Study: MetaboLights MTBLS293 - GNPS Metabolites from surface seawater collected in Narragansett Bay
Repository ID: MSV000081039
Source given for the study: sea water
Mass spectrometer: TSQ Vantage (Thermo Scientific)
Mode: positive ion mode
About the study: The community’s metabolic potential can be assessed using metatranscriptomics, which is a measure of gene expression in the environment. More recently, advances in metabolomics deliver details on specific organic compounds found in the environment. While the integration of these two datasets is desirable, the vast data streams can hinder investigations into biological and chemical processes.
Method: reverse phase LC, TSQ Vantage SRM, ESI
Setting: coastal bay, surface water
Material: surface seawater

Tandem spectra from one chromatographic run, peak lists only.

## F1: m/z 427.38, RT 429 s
(129.02 24%) (268.28 6%) (268.92 100%) (279.25 6%) (287.09 25%) (373.18 11%) (381.17 15%) (390.91 7%) (409.09 16%) (410.45 13%)

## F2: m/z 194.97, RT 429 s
(58.04 5%) (88.97 7%) (133.10 11%) (135.04 22%) (137.97 10%) (152.87 7%) (153.84 100%) (166.16 5%) (176.97 12%) (195.13 9%)

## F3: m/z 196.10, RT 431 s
(100.04 7%) (133.14 9%) (149.94 7%) (153.92 16%) (154.86 100%) (161.04 55%) (175.04 8%) (178.06 27%) (178.85 43%) (196.08 39%)

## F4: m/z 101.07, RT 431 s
(55.03 10%) (58.95 48%) (59.92 100%) (72.98 23%) (73.94 13%) (82.16 5%) (82.88 53%) (83.99 7%)

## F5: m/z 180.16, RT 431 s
(89.89 17%) (120.85 21%) (138.11 20%) (138.87 36%) (152.10 26%) (159.56 15%) (162.02 23%) (163.05 100%) (170.72 23%) (179.98 28%)

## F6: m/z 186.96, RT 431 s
(88.00 9%) (96.86 26%) (114.86 27%) (124.83 31%) (130.14 7%) (142.89 29%) (145.80 100%) (163.88 7%) (168.00 6%) (168.98 22%)

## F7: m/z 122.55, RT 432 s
(76.87 11%) (79.04 11%) (80.94 48%) (81.86 8%) (89.11 11%) (95.10 39%) (101.47 100%) (103.87 43%) (110.56 18%) (122.20 38%)

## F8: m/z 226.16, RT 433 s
(170.16 4%) (184.90 44%) (207.98 13%) (209.11 100%) (226.12 16%)

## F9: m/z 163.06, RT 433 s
(72.97 12%) (90.94 13%) (100.96 7%) (107.01 7%) (120.86 100%) (121.81 23%) (135.07 6%) (138.95 6%) (145.11 5%) (163.07 13%)

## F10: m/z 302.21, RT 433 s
(143.03 16%) (170.94 100%) (231.10 6%) (245.17 6%) (256.06 15%) (260.75 6%) (278.86 5%) (284.11 16%) (293.27 8%) (302.42 6%)

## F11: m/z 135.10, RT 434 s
(72.90 44%) (88.90 100%) (116.99 56%)

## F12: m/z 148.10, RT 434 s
(96.28 25%) (102.25 23%) (103.89 36%) (119.91 31%) (120.97 42%) (127.36 30%) (129.89 23%) (136.56 23%) (138.35 42%) (147.95 100%)

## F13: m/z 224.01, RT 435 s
(164.22 12%) (165.09 67%) (177.01 72%) (177.91 100%) (179.09 14%) (181.09 11%) (182.86 87%) (205.17 21%) (206.16 12%) (207.10 50%)

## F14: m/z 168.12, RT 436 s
(111.97 8%) (123.18 4%) (125.82 56%) (126.88 57%) (138.01 7%) (146.93 11%) (149.99 40%) (151.07 100%) (168.08 7%)

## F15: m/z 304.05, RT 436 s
(218.91 7%) (260.23 11%) (262.98 100%) (268.89 7%) (276.14 7%) (281.00 19%) (285.24 8%) (286.19 32%) (287.04 34%) (295.20 13%)

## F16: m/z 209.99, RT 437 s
(102.98 9%) (168.03 7%) (168.92 48%) (173.83 20%) (181.14 9%) (182.05 75%) (192.02 27%) (192.92 54%) (194.01 13%) (210.27 100%)

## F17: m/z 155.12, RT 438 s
(72.93 62%) (93.03 5%) (94.98 8%) (109.01 19%) (112.05 6%) (112.80 9%) (113.88 21%) (127.10 6%) (136.94 40%) (155.09 100%)

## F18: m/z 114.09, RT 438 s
(68.01 4%) (68.91 7%) (72.85 100%) (78.96 20%) (93.43 42%) (95.92 26%) (96.93 9%) (102.45 15%) (113.94 42%)

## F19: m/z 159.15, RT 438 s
(96.82 100%) (113.91 76%) (115.00 21%) (116.96 46%) (117.81 69%) (119.01 16%) (138.35 82%) (141.01 72%) (141.98 18%) (159.00 69%)

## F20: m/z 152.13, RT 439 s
(88.88 5%) (107.89 20%) (110.89 13%) (124.03 8%) (131.44 27%) (133.88 17%) (134.96 100%) (139.83 7%) (140.43 12%) (152.13 6%)

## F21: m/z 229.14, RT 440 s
(83.10 12%) (125.17 11%) (128.95 33%) (146.89 63%) (187.04 38%) (187.89 82%) (193.05 21%) (197.15 11%) (211.13 100%) (229.07 37%)

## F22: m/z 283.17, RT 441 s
(88.88 58%) (133.00 98%) (134.10 4%) (177.01 100%) (195.00 20%) (220.93 10%) (239.21 17%) (247.10 5%) (265.17 22%)

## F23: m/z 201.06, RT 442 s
(95.20 12%) (129.04 20%) (151.12 15%) (154.96 10%) (158.99 26%) (159.87 61%) (170.92 9%) (182.98 100%) (191.75 18%) (201.15 11%)

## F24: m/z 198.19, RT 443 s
(83.03 7%) (96.94 7%) (97.95 7%) (108.04 7%) (111.13 8%) (157.88 100%) (160.89 6%) (163.02 7%) (181.02 20%) (189.61 23%)

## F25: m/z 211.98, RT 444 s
(127.09 9%) (130.26 14%) (135.03 16%) (170.11 24%) (170.82 100%) (173.77 9%) (184.07 9%) (193.05 36%) (194.08 67%) (212.03 56%)

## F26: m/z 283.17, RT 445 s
(88.98 16%) (133.01 31%) (133.87 29%) (135.08 11%) (176.94 12%) (178.17 17%) (239.20 27%) (242.98 16%) (265.99 19%) (267.01 100%)

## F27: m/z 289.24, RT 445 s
(145.14 23%) (150.90 11%) (216.94 100%) (218.26 14%) (243.02 26%) (244.18 12%) (246.14 14%) (247.91 77%) (271.01 50%) (289.38 16%)

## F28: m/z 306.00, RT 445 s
(144.89 15%) (216.82 10%) (252.96 25%) (261.21 4%) (264.78 5%) (269.04 15%) (269.70 100%) (288.88 67%) (306.22 17%)

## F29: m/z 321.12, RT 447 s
(149.06 27%) (156.06 49%) (190.96 12%) (261.00 86%) (275.03 100%) (277.07 16%) (279.96 50%) (284.95 76%) (302.88 68%) (304.10 16%)

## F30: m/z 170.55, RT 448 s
(71.90 15%) (88.93 100%) (149.86 7%) (152.09 12%) (153.02 8%)

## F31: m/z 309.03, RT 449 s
(150.77 5%) (262.94 78%) (267.87 100%) (272.76 9%) (290.58 8%) (291.09 19%)

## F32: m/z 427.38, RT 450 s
(128.89 37%) (146.76 11%) (269.05 100%) (287.01 56%) (337.10 5%) (346.06 6%) (356.60 5%) (409.23 13%) (409.91 4%)

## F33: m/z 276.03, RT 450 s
(147.18 8%) (176.14 8%) (194.73 5%) (231.71 8%) (233.93 15%) (234.78 100%) (258.20 14%) (258.89 23%) (260.18 5%) (276.43 6%)

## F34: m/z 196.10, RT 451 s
(95.05 10%) (136.93 9%) (150.96 7%) (153.20 8%) (153.99 12%) (154.87 100%) (161.03 68%) (177.97 17%) (178.98 59%) (196.03 23%)

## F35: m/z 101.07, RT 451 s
(58.87 39%) (59.84 100%) (72.97 11%) (82.97 36%)

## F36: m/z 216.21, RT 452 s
(170.01 9%) (171.16 42%) (174.94 100%) (184.40 6%) (188.07 9%) (189.15 6%) (195.77 12%) (197.99 54%) (199.00 59%) (216.26 23%)

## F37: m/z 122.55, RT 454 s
(80.95 26%) (81.98 35%) (90.00 4%) (94.16 33%) (95.08 100%) (101.60 19%) (104.00 89%) (104.85 78%) (105.82 31%) (110.58 5%)

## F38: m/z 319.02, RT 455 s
(187.11 6%) (229.24 5%) (261.09 100%) (276.98 7%) (277.98 17%) (300.19 13%) (301.24 17%) (310.20 5%) (319.15 22%)

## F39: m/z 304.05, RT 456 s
(225.64 12%) (247.26 8%) (258.30 12%) (262.31 21%) (262.92 100%) (280.79 14%) (283.12 15%) (286.03 35%) (287.03 14%) (295.24 15%)

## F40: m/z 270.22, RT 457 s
(158.34 20%) (183.22 9%) (198.00 13%) (213.93 21%) (227.24 31%) (228.96 15%) (252.03 42%) (253.21 100%) (262.31 10%) (270.25 19%)

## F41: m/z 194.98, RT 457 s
(89.04 9%) (132.96 8%) (134.93 17%) (136.07 4%) (138.11 8%) (153.85 100%) (177.08 13%) (195.02 8%)

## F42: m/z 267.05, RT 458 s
(147.00 30%) (185.22 28%) (198.08 29%) (211.00 16%) (217.26 10%) (220.87 100%) (225.86 84%) (235.37 10%) (249.07 51%) (252.47 10%)

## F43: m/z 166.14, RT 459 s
(95.15 7%) (120.11 31%) (124.06 24%) (124.99 40%) (130.94 7%) (138.23 9%) (145.11 21%) (148.03 22%) (149.01 100%) (166.09 45%)

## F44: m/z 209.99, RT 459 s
(127.06 40%) (128.06 30%) (154.09 58%) (166.15 28%) (168.20 28%) (168.96 100%) (192.10 42%) (193.05 67%) (193.97 63%) (210.25 87%)

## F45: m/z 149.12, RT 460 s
(73.02 59%) (93.24 6%) (102.58 6%) (103.10 6%) (104.03 15%) (105.23 7%) (107.04 12%) (120.89 19%) (130.86 15%) (149.00 100%)

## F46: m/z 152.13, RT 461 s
(107.98 28%) (109.95 10%) (110.89 22%) (112.14 6%) (131.36 44%) (134.08 17%) (135.01 100%) (140.26 28%) (141.04 5%) (151.93 12%)

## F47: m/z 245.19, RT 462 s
(85.94 100%) (131.99 12%) (187.02 8%) (199.15 22%) (227.02 18%)

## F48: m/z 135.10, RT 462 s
(72.89 42%) (88.90 100%) (107.02 5%) (116.96 55%)

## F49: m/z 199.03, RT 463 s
(68.90 35%) (80.90 34%) (82.94 55%) (94.97 30%) (96.93 57%) (100.00 28%) (107.07 41%) (120.98 35%) (157.92 74%) (199.16 100%)

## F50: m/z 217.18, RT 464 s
(111.01 11%) (127.13 19%) (143.99 100%) (155.12 12%) (171.01 34%) (173.01 20%) (176.04 20%) (199.12 30%) (208.06 23%) (217.06 19%)

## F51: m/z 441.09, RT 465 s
(269.91 11%) (297.07 13%) (301.22 25%) (360.53 19%) (376.93 100%) (395.15 25%) (399.10 33%) (423.17 40%) (424.18 14%) (425.73 14%)

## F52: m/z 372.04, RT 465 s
(128.95 38%) (240.90 46%) (259.04 72%) (325.22 16%) (327.02 34%) (331.07 100%) (353.74 24%) (354.33 15%) (357.11 30%) (365.41 22%)

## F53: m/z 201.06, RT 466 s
(111.03 10%) (113.92 18%) (129.05 26%) (154.94 21%) (156.11 38%) (159.11 24%) (159.87 94%) (182.92 100%) (191.73 11%) (201.10 12%)

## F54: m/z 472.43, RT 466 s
(218.09 22%) (261.12 13%) (342.04 13%) (354.69 11%) (368.56 53%) (391.15 62%) (427.25 89%) (437.01 16%) (454.29 100%) (463.38 11%)

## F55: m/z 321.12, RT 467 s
(148.93 18%) (156.10 88%) (190.92 22%) (208.99 48%) (261.08 100%) (275.01 74%) (279.12 27%) (285.03 92%) (311.71 71%) (321.26 27%)

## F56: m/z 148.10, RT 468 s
(73.97 29%) (90.12 16%) (119.99 59%) (120.99 16%) (127.60 78%) (130.01 75%) (130.86 14%) (136.13 35%) (136.71 100%) (148.19 56%)

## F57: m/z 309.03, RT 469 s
(237.14 6%) (249.01 4%) (251.03 4%) (262.91 65%) (267.86 100%) (272.54 13%) (290.28 12%) (291.14 15%)

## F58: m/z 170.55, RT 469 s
(71.86 17%) (88.95 100%) (112.04 4%) (128.99 4%) (129.85 4%) (149.95 9%) (151.97 12%) (153.07 12%)

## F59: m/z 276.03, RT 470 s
(143.24 5%) (203.02 6%) (208.00 6%) (217.20 6%) (233.90 14%) (234.87 100%) (242.33 5%) (256.91 6%) (258.83 11%) (276.04 5%)

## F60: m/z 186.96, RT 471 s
(87.89 5%) (96.97 11%) (114.83 27%) (124.75 41%) (130.20 9%) (142.84 36%) (145.84 100%) (163.95 6%) (169.20 24%) (187.09 5%)

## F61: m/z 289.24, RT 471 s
(144.93 20%) (151.13 26%) (198.50 38%) (199.84 75%) (225.11 25%) (242.98 45%) (247.79 100%) (254.11 32%) (261.16 38%) (270.90 84%)

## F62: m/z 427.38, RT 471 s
(128.95 24%) (166.98 4%) (268.96 100%) (287.02 44%) (345.99 21%) (348.02 6%) (380.84 5%) (386.63 7%) (409.01 22%) (409.80 5%)

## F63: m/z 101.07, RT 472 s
(59.01 48%) (59.96 100%) (72.99 9%) (74.01 7%) (80.72 5%) (82.98 16%) (83.90 12%) (89.44 10%)

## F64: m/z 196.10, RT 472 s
(133.07 19%) (149.16 9%) (153.96 17%) (154.98 100%) (160.97 89%) (165.15 10%) (178.02 26%) (178.93 43%) (184.40 11%) (196.21 27%)

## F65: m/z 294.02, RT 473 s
(202.16 6%) (240.64 9%) (251.10 17%) (252.80 100%) (259.04 10%) (270.67 9%) (275.36 11%) (276.31 7%) (277.00 9%) (294.24 6%)

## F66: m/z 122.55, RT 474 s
(68.95 8%) (78.98 57%) (88.12 11%) (94.95 33%) (101.19 33%) (101.99 33%) (104.02 16%) (104.98 100%) (109.99 8%) (110.50 8%)

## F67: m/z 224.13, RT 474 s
(120.87 13%) (165.01 100%) (177.06 13%) (178.03 84%) (179.18 9%) (182.91 79%) (200.79 9%) (205.98 25%) (207.01 33%) (224.19 14%)

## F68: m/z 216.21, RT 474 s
(122.09 7%) (142.26 6%) (152.74 8%) (169.84 7%) (171.08 42%) (174.89 100%) (198.10 26%) (199.00 50%) (204.01 8%) (216.18 26%)

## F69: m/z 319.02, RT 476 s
(177.03 15%) (205.89 25%) (216.85 20%) (257.99 22%) (261.28 19%) (273.04 17%) (274.66 20%) (277.95 100%) (300.23 35%) (301.07 46%)

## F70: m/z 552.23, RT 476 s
(240.06 24%) (258.03 100%) (310.23 81%) (371.26 26%) (422.18 16%) (439.37 17%) (478.18 22%) (533.85 29%) (534.42 49%) (535.42 29%)

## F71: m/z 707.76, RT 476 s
(280.89 91%) (361.12 31%) (415.07 66%) (439.28 27%) (491.17 47%) (500.70 77%) (550.63 37%) (605.15 63%) (654.55 100%) (690.28 38%)

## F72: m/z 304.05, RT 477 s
(205.06 8%) (215.78 7%) (242.18 7%) (262.85 100%) (263.90 13%) (267.93 8%) (269.36 10%) (285.40 24%) (286.19 21%) (287.11 28%)

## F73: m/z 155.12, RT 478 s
(72.94 35%) (94.94 8%) (98.98 7%) (109.11 12%) (110.87 6%) (113.80 16%) (127.02 6%) (134.12 12%) (136.97 20%) (155.08 100%)

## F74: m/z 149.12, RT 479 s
(72.90 14%) (73.92 16%) (105.87 5%) (117.94 17%) (129.43 100%) (131.94 20%) (138.34 39%)

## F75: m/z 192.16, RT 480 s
(119.13 20%) (147.02 6%) (149.06 25%) (149.93 69%) (150.95 100%) (168.91 12%) (171.32 14%) (174.00 28%) (175.03 7%) (192.11 4%)

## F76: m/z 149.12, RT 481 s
(58.90 10%) (72.97 100%) (116.95 59%) (130.94 59%)

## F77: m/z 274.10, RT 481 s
(196.16 38%) (205.07 31%) (220.25 20%) (231.96 36%) (233.05 93%) (236.50 24%) (237.87 36%) (238.79 92%) (255.87 100%) (274.12 60%)

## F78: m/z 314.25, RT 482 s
(205.79 37%) (250.13 74%) (269.63 34%) (272.95 31%) (273.80 47%) (275.94 41%) (278.04 35%) (296.28 73%) (308.01 100%) (314.48 29%)

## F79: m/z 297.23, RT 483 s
(148.99 100%) (255.80 11%) (260.95 7%) (279.12 13%)

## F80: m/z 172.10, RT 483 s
(88.86 65%) (90.05 27%) (125.81 47%) (130.98 12%) (144.08 7%) (151.14 7%) (154.03 11%) (155.04 17%) (160.48 10%) (172.12 100%)

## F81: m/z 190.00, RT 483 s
(144.91 18%) (148.96 100%) (160.11 22%) (166.88 8%) (168.99 15%) (172.05 17%) (173.03 37%) (178.29 17%) (180.79 14%) (190.06 28%)

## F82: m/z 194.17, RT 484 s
(57.98 5%) (134.88 25%) (149.04 24%) (151.94 5%) (152.79 100%) (166.05 4%) (176.11 7%) (194.27 10%)

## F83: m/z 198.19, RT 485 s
(82.93 7%) (97.86 6%) (111.18 9%) (156.83 9%) (157.93 100%) (168.73 10%) (181.18 25%) (187.25 6%) (189.64 37%) (198.17 13%)

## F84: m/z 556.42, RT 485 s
(251.97 24%) (421.18 17%) (444.03 27%) (453.91 25%) (461.50 18%) (510.22 57%) (512.85 35%) (518.97 27%) (528.57 22%) (538.04 100%)

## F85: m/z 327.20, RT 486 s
(132.95 100%) (176.99 33%) (221.03 27%) (239.17 19%) (265.24 4%) (283.12 15%) (291.14 4%) (309.01 12%) (326.98 4%)

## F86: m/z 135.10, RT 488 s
(72.89 52%) (88.91 100%) (114.44 48%) (116.98 62%) (123.31 23%)

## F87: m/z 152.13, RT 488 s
(107.85 10%) (110.89 11%) (131.32 16%) (134.12 6%) (135.01 100%) (140.28 8%) (152.03 6%)

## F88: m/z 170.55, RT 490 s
(71.85 12%) (88.97 100%) (149.94 11%) (152.03 6%) (153.00 9%)

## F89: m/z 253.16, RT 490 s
(92.87 64%) (147.07 21%) (161.00 100%) (178.92 16%) (197.14 58%) (209.20 17%) (211.97 27%) (217.09 43%) (235.00 48%) (253.14 17%)

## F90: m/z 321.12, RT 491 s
(148.98 27%) (156.03 100%) (261.05 83%) (263.74 15%) (265.23 26%) (274.95 61%) (279.08 46%) (285.04 58%) (303.13 50%) (312.23 15%)

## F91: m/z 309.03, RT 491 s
(176.07 8%) (219.24 11%) (262.92 88%) (265.93 14%) (267.85 100%) (270.91 10%) (272.83 17%) (284.75 8%) (290.32 12%) (291.25 46%)

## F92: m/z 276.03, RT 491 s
(233.83 16%) (234.91 100%) (240.49 19%) (244.24 10%) (251.95 9%) (253.10 15%) (258.17 21%) (259.06 13%) (260.25 11%) (276.06 13%)

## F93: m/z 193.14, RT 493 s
(58.91 11%) (116.93 53%) (151.83 100%) (175.01 20%)

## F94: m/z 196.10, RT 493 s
(95.05 13%) (98.21 14%) (139.16 14%) (153.86 26%) (154.86 100%) (161.08 82%) (175.09 13%) (178.10 32%) (179.03 71%) (196.19 41%)

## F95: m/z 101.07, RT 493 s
(58.97 52%) (59.98 100%) (72.97 16%) (74.07 5%) (82.79 36%)

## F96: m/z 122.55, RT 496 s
(78.92 46%) (88.98 46%) (94.17 26%) (94.99 69%) (100.96 43%) (103.94 22%) (105.03 68%) (105.64 12%) (110.37 100%) (113.66 24%)

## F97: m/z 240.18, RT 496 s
(128.14 8%) (181.22 7%) (195.01 100%) (196.00 18%) (198.10 30%) (199.04 28%) (204.14 8%) (222.01 30%) (223.25 23%) (240.22 9%)

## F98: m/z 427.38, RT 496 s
(129.01 36%) (149.08 10%) (268.90 100%) (287.19 21%) (291.14 5%) (315.24 6%) (354.98 5%) (409.13 21%) (409.93 5%)

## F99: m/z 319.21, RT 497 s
(171.00 100%) (177.26 4%) (209.36 7%) (276.97 5%) (277.91 42%) (283.46 8%) (301.32 6%) (319.29 30%)

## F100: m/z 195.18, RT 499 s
(88.95 9%) (132.97 10%) (138.03 9%) (151.12 5%) (153.85 100%) (176.95 12%) (195.03 6%)

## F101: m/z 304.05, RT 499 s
(199.18 9%) (227.19 10%) (231.03 29%) (248.12 8%) (255.26 8%) (262.91 100%) (280.91 12%) (286.57 22%) (295.22 11%) (297.86 12%)

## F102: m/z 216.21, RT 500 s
(171.08 35%) (173.90 6%) (174.85 100%) (192.90 6%) (194.44 13%) (195.35 14%) (198.09 28%) (199.07 33%) (216.05 23%)

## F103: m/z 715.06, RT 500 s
(441.25 4%) (534.59 25%) (537.08 8%) (569.51 80%) (572.11 26%) (578.97 17%) (642.32 100%) (678.81 87%)

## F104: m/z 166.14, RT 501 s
(123.96 5%) (124.87 17%) (148.93 100%) (166.01 14%)

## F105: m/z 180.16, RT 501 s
(116.13 32%) (121.86 57%) (137.11 41%) (139.07 37%) (149.11 49%) (159.60 65%) (161.98 100%) (162.49 43%) (163.22 27%) (180.06 60%)

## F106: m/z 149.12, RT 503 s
(59.01 5%) (72.96 100%) (117.05 28%) (130.46 4%) (130.96 54%) (149.04 13%)

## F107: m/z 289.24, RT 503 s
(171.93 15%) (225.31 36%) (233.23 21%) (244.43 24%) (247.71 100%) (252.97 23%) (253.48 17%) (265.84 26%) (271.15 68%) (271.91 41%)

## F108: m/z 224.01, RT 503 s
(110.91 6%) (121.03 17%) (141.23 5%) (165.10 77%) (177.07 66%) (178.06 73%) (182.91 100%) (206.14 10%) (206.97 7%) (224.34 13%)

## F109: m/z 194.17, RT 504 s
(57.99 4%) (117.02 5%) (117.96 12%) (134.97 25%) (151.91 7%) (152.93 100%) (159.17 4%) (166.11 4%) (175.96 12%) (194.10 13%)

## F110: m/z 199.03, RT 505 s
(68.90 25%) (80.92 29%) (82.95 46%) (92.98 24%) (94.94 23%) (96.93 48%) (107.03 30%) (120.97 31%) (157.88 55%) (199.14 100%)

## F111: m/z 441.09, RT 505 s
(215.09 37%) (268.75 49%) (281.12 24%) (287.19 40%) (377.07 100%) (385.12 24%) (395.03 72%) (402.60 65%) (411.51 26%) (423.07 56%)

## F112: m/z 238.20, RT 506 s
(133.23 14%) (163.13 11%) (189.35 9%) (193.17 37%) (194.06 100%) (197.03 22%) (198.03 11%) (203.25 10%) (219.29 7%) (221.01 49%)

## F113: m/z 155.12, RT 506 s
(72.93 42%) (109.02 14%) (110.91 9%) (112.91 20%) (113.99 36%) (134.29 11%) (137.00 34%) (138.11 7%) (143.54 9%) (155.07 100%)

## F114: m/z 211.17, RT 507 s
(94.00 29%) (119.05 45%) (165.07 26%) (169.13 20%) (169.88 63%) (178.86 22%) (193.20 100%) (194.14 90%) (195.10 50%) (210.83 59%)

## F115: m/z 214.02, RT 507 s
(88.01 44%) (94.01 19%) (95.06 16%) (158.06 57%) (167.95 22%) (172.85 100%) (195.31 19%) (196.13 50%) (196.93 20%) (214.22 18%)

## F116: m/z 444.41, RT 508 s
(313.13 29%) (327.25 52%) (330.20 25%) (355.10 16%) (369.26 13%) (396.95 12%) (398.83 19%) (426.12 100%) (426.95 63%) (427.47 36%)

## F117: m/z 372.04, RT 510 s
(258.98 26%) (283.06 6%) (309.20 11%) (313.33 7%) (330.84 24%) (336.05 6%) (337.05 12%) (353.46 7%) (354.28 38%) (355.02 100%)

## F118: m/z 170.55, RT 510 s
(71.95 10%) (88.92 100%) (149.90 8%) (151.96 5%)
